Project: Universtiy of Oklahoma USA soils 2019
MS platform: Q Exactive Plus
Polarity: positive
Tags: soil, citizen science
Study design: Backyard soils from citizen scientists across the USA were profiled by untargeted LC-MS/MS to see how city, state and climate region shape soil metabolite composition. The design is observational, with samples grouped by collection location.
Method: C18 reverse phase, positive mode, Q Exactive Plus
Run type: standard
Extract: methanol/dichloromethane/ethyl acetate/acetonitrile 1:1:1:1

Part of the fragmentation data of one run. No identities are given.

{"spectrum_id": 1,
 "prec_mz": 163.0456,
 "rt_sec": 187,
 "mz_array": [56.9655,80.9455,84.9601,98.9559,105.0337,116.9663,122.0191,138.0342,139.9820,140.0297,163.0457],
 "intensity_array": [4.1,31.9,13.0,9.8,6.5,53.0,7.3,7.2,84.3,100.0,45.5]}

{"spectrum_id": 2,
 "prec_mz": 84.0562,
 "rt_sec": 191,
 "mz_array": [56.0502,60.9581,73.0457,82.0652,84.0559],
 "intensity_array": [94.4,2.8,2.7,2.5,100.0]}

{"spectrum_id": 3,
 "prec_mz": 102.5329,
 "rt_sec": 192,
 "mz_array": [56.9655,70.0131,79.0184,88.0235],
 "intensity_array": [100.0,10.3,41.6,20.8]}

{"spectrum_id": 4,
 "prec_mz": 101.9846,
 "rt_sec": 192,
 "mz_array": [56.9655,70.0130,79.0183,88.0235],
 "intensity_array": [100.0,12.7,46.9,23.4]}

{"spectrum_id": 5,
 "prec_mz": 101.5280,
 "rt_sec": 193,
 "mz_array": [56.9655,70.0131,79.0183,88.0235],
 "intensity_array": [100.0,16.6,51.3,17.9]}

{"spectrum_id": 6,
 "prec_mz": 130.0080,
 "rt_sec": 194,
 "mz_array": [60.9583,60.9870,74.0239,78.9975,84.0448,84.0811,88.9529,97.0079,102.0133,106.9631,120.0236,124.9735,130.0077],
 "intensity_array": [3.4,3.6,3.9,18.0,12.4,2.7,26.8,100.0,3.7,5.5,33.4,2.5,4.2]}

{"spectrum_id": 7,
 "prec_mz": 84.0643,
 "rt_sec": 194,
 "mz_array": [56.0502],
 "intensity_array": [100.0]}

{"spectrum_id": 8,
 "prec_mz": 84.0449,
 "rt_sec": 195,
 "mz_array": [56.0502,60.9584,62.0404,84.0448],
 "intensity_array": [20.8,2.5,0.5,100.0]}

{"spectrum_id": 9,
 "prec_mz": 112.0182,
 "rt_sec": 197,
 "mz_array": [56.9655,61.0402,68.0082,70.0661,70.9425,77.0133,84.0451,84.0815,86.0184,88.0047,89.0023,97.0097,98.0076],
 "intensity_array": [49.8,19.0,25.8,3.8,6.8,67.4,4.0,6.4,27.4,6.8,100.0,4.8,77.5]}

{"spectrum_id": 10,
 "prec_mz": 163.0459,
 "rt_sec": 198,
 "mz_array": [80.9456,84.9601,98.9556,105.0338,116.9663,122.0193,138.0341,139.9820,140.0297,163.0458],
 "intensity_array": [30.0,9.5,8.1,4.6,44.3,6.8,7.6,85.2,100.0,46.8]}

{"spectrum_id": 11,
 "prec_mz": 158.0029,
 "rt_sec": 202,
 "mz_array": [56.9656,78.9976,97.0080,106.9922,120.0236,125.0026,130.0081,148.0184,158.0031],
 "intensity_array": [4.1,23.8,67.5,58.6,3.4,100.0,7.4,7.3,2.1]}

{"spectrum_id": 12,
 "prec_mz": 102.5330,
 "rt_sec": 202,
 "mz_array": [56.9655,70.0131,79.0184,88.0236],
 "intensity_array": [100.0,10.7,44.8,18.9]}

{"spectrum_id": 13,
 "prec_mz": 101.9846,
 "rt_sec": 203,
 "mz_array": [56.9655,70.0131,79.0184,88.0235,97.0288],
 "intensity_array": [100.0,12.9,48.8,23.2,2.2]}

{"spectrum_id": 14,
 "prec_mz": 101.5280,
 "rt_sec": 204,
 "mz_array": [56.9655,70.0131,79.0183,88.0235],
 "intensity_array": [100.0,16.4,50.7,16.0]}

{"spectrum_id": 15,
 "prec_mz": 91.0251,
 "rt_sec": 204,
 "mz_array": [56.9655,70.0130,77.0133,79.0183,88.0236],
 "intensity_array": [100.0,4.3,3.2,12.4,7.0]}

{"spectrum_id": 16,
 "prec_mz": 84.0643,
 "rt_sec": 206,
 "mz_array": [56.0502,60.9583,70.0945],
 "intensity_array": [100.0,3.3,2.7]}

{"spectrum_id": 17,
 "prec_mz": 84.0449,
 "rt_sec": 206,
 "mz_array": [56.0502,60.9584,80.1078,84.0448],
 "intensity_array": [23.3,1.4,0.5,100.0]}

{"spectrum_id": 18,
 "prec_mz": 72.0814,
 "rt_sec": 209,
 "mz_array": [53.0394,55.0183,55.0549,56.0501,57.0579,69.9251,72.0813],
 "intensity_array": [1.2,1.4,44.2,1.3,16.0,7.1,100.0]}

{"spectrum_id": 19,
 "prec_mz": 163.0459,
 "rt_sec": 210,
 "mz_array": [80.9455,84.9601,98.9559,105.0337,116.9663,122.0193,138.0341,139.9821,140.0298,163.0457],
 "intensity_array": [22.5,8.3,6.8,3.5,35.0,6.2,6.8,65.9,100.0,49.6]}

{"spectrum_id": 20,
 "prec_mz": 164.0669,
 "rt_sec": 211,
 "mz_array": [73.0456,82.0140,84.9600,100.0246,102.0917,116.9659,117.9662,118.0350,123.0404,140.0298,140.9818,141.0246],
 "intensity_array": [2.3,20.7,3.9,100.0,2.6,7.3,4.1,21.6,8.6,9.7,17.3,48.2]}

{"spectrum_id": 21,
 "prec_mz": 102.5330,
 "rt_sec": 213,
 "mz_array": [56.9655,70.0130,79.0183,88.0236],
 "intensity_array": [100.0,10.8,41.1,17.7]}

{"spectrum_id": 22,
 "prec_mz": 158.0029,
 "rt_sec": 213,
 "mz_array": [56.9655,60.9872,78.9975,97.0079,106.9922,113.0598,120.0238,125.0026,130.0079,148.0184,158.0024],
 "intensity_array": [4.2,2.4,23.2,68.0,57.4,2.1,6.7,100.0,8.0,9.7,2.3]}

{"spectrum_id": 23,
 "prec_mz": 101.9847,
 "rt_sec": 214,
 "mz_array": [56.9655,70.0131,79.0184,88.0235],
 "intensity_array": [100.0,12.2,44.5,20.3]}

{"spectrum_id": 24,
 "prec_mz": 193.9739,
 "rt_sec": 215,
 "mz_array": [58.0658,107.0493,135.0440],
 "intensity_array": [24.7,16.4,100.0]}

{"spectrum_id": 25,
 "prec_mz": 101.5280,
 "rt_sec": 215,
 "mz_array": [56.9655,70.0131,79.0183,88.0235],
 "intensity_array": [100.0,17.3,55.2,17.7]}

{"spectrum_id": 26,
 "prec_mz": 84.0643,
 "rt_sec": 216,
 "mz_array": [52.0608,56.0502,60.9584],
 "intensity_array": [2.6,100.0,4.1]}

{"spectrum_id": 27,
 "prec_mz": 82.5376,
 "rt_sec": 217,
 "mz_array": [55.0550,56.9655,71.0296,80.0346],
 "intensity_array": [16.8,100.0,99.4,16.0]}

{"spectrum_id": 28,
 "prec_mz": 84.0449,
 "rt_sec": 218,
 "mz_array": [56.0502,60.9583,72.0280,81.0183,84.0448],
 "intensity_array": [19.9,1.5,0.8,0.7,100.0]}

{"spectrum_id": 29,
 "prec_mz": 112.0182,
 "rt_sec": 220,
 "mz_array": [56.9655,61.0402,68.0082,70.9423,77.0134,84.0811,86.0186,89.0024,98.0077,101.0124],
 "intensity_array": [70.9,34.4,33.8,6.9,87.0,5.5,40.2,100.0,84.5,6.4]}

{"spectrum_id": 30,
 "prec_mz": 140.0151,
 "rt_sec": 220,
 "mz_array": [56.9655,74.0970,80.9457,114.0895,116.9652,116.9724],
 "intensity_array": [19.5,100.0,2.9,10.2,12.7,8.0]}

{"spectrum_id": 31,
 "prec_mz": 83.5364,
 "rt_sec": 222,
 "mz_array": [56.0501,64.9107,79.9734],
 "intensity_array": [100.0,12.5,10.9]}

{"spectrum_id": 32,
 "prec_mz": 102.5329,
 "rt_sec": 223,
 "mz_array": [56.9655,70.0131,79.0184,88.0236],
 "intensity_array": [100.0,10.2,37.7,20.8]}

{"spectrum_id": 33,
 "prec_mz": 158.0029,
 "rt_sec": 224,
 "mz_array": [56.9654,78.9975,97.0079,106.9921,112.0760,120.0239,125.0025,130.0079,148.0184,158.0027],
 "intensity_array": [5.5,23.0,67.5,59.5,2.0,5.2,100.0,8.6,10.8,3.5]}

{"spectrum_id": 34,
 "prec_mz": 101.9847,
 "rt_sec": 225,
 "mz_array": [56.9655,70.0131,79.0184,88.0235],
 "intensity_array": [100.0,11.6,50.9,23.2]}

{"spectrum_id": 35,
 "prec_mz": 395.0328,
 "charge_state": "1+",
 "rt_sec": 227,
 "mz_array": [56.9655,71.9524,198.0191,231.9948,250.0056,288.0529,306.0629,323.0109,341.0223,349.0258,351.0064,352.0142,367.0377,369.0167,370.0250,385.0483,390.0535,395.0328],
 "intensity_array": [9.0,4.2,2.2,11.5,3.7,3.1,5.3,4.1,4.2,16.0,8.0,9.5,100.0,11.4,16.7,92.6,15.1,8.8]}

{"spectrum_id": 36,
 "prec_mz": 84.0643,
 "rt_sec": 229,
 "mz_array": [52.9850,56.0502,59.9730],
 "intensity_array": [2.8,100.0,3.3]}

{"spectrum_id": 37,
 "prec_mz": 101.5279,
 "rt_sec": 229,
 "mz_array": [56.9654,70.0131,79.0183,88.0235],
 "intensity_array": [100.0,15.9,51.0,16.5]}

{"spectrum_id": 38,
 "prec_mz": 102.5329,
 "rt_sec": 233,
 "mz_array": [56.9655,70.0130,79.0183,88.0235],
 "intensity_array": [100.0,8.4,40.7,21.1]}

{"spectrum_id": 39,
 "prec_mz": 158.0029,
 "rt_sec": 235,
 "mz_array": [56.9654,60.9871,78.9975,97.0079,106.9922,113.0602,120.0234,125.0025,130.0080,148.0185,158.0030],
 "intensity_array": [4.5,2.5,24.1,68.4,63.0,2.4,5.5,100.0,9.4,11.7,3.6]}

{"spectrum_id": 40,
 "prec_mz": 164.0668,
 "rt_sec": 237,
 "mz_array": [82.0143,100.0246,102.0916,116.9662,117.9660,118.0349,120.1016,123.0401,140.0296,140.9819,141.0246,141.0506],
 "intensity_array": [21.2,100.0,2.2,3.6,3.2,22.4,2.2,17.5,4.1,10.8,41.3,2.7]}

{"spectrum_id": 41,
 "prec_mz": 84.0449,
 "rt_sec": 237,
 "mz_array": [56.0502,72.0284,84.0448],
 "intensity_array": [22.4,0.7,100.0]}

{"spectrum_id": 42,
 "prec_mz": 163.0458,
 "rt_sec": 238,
 "mz_array": [69.9871,69.9911,80.9455,84.9601,98.9559,105.0340,116.9663,122.0191,138.0341,139.9821,140.0297,163.0457],
 "intensity_array": [2.0,3.3,13.0,4.5,3.9,2.7,22.0,5.8,7.4,34.6,100.0,47.6]}

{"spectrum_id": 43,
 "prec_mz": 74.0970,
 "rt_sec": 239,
 "mz_array": [56.0502,57.0342,57.0705,70.9548,74.0969],
 "intensity_array": [32.7,12.5,1.4,6.3,100.0]}

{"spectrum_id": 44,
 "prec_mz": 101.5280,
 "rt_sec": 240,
 "mz_array": [56.9655,70.0131,79.0183,88.0235],
 "intensity_array": [100.0,16.5,51.5,17.6]}

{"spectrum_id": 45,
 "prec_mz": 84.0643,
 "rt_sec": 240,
 "mz_array": [56.0502,58.8919],
 "intensity_array": [100.0,3.2]}

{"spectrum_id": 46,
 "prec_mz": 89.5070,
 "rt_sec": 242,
 "mz_array": [61.0292,72.0450,72.0813,87.0044],
 "intensity_array": [5.6,16.8,100.0,4.5]}

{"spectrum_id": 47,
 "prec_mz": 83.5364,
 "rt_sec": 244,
 "mz_array": [56.0502,58.6367,60.8347],
 "intensity_array": [100.0,15.0,14.2]}

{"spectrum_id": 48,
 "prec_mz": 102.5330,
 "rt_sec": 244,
 "mz_array": [56.9655,70.0131,79.0184,88.0235],
 "intensity_array": [100.0,9.8,37.1,17.4]}

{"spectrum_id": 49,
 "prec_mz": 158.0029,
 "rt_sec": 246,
 "mz_array": [56.9654,60.9872,78.9975,97.0079,106.9921,112.0756,112.1121,120.0236,125.0025,130.0079,148.0183,158.0027],
 "intensity_array": [5.5,2.9,26.0,76.3,60.9,2.9,3.1,5.9,100.0,12.1,12.9,3.0]}

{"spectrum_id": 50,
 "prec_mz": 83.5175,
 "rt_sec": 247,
 "mz_array": [50.2930,56.0501,71.5568,72.3808],
 "intensity_array": [15.5,100.0,31.0,18.1]}

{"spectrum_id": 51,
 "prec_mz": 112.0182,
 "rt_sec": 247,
 "mz_array": [56.9655,59.9309,60.0448,61.0403,65.0426,68.0080,68.0114,73.0437,77.0133,79.9971,86.0182,88.0046,89.0024,98.0076],
 "intensity_array": [42.5,5.5,5.5,24.7,5.0,33.1,5.3,5.1,75.7,4.8,36.7,7.2,100.0,56.1]}

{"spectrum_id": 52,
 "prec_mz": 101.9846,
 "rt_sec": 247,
 "mz_array": [56.9655,70.0131,79.0183,88.0235],
 "intensity_array": [100.0,13.6,50.8,21.9]}

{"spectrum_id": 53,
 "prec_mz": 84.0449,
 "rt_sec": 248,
 "mz_array": [56.0502,67.9300,84.0448],
 "intensity_array": [20.8,0.7,100.0]}

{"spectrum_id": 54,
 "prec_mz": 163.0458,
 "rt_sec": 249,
 "mz_array": [80.9455,84.9602,98.9561,105.0336,116.9663,122.0193,138.0339,139.9821,140.0297,163.0457],
 "intensity_array": [12.7,5.5,3.4,4.2,20.7,7.4,7.0,36.5,100.0,53.6]}

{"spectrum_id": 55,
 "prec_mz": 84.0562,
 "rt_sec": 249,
 "mz_array": [56.0502,69.0825,70.8967,75.9550,84.0559],
 "intensity_array": [73.3,2.5,10.2,2.6,100.0]}

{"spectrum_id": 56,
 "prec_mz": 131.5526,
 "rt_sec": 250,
 "mz_array": [60.9871,78.9975,80.9932,86.0968,97.0079,99.0036,104.0089,122.0193],
 "intensity_array": [3.5,6.3,4.5,25.0,13.6,52.0,3.2,100.0]}

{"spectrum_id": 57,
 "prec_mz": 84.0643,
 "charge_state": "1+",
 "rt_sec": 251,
 "mz_array": [56.0502,63.0840],
 "intensity_array": [100.0,3.4]}

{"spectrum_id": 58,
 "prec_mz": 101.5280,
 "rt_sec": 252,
 "mz_array": [56.9655,70.0131,79.0183,88.0235],
 "intensity_array": [100.0,16.0,50.1,16.0]}

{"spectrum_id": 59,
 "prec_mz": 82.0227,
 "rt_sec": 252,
 "mz_array": [56.9655,70.0429,79.0185],
 "intensity_array": [100.0,10.0,2.9]}

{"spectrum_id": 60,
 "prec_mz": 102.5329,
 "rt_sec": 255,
 "mz_array": [56.9655,70.0131,79.0184,88.0235],
 "intensity_array": [100.0,7.7,39.6,18.4]}
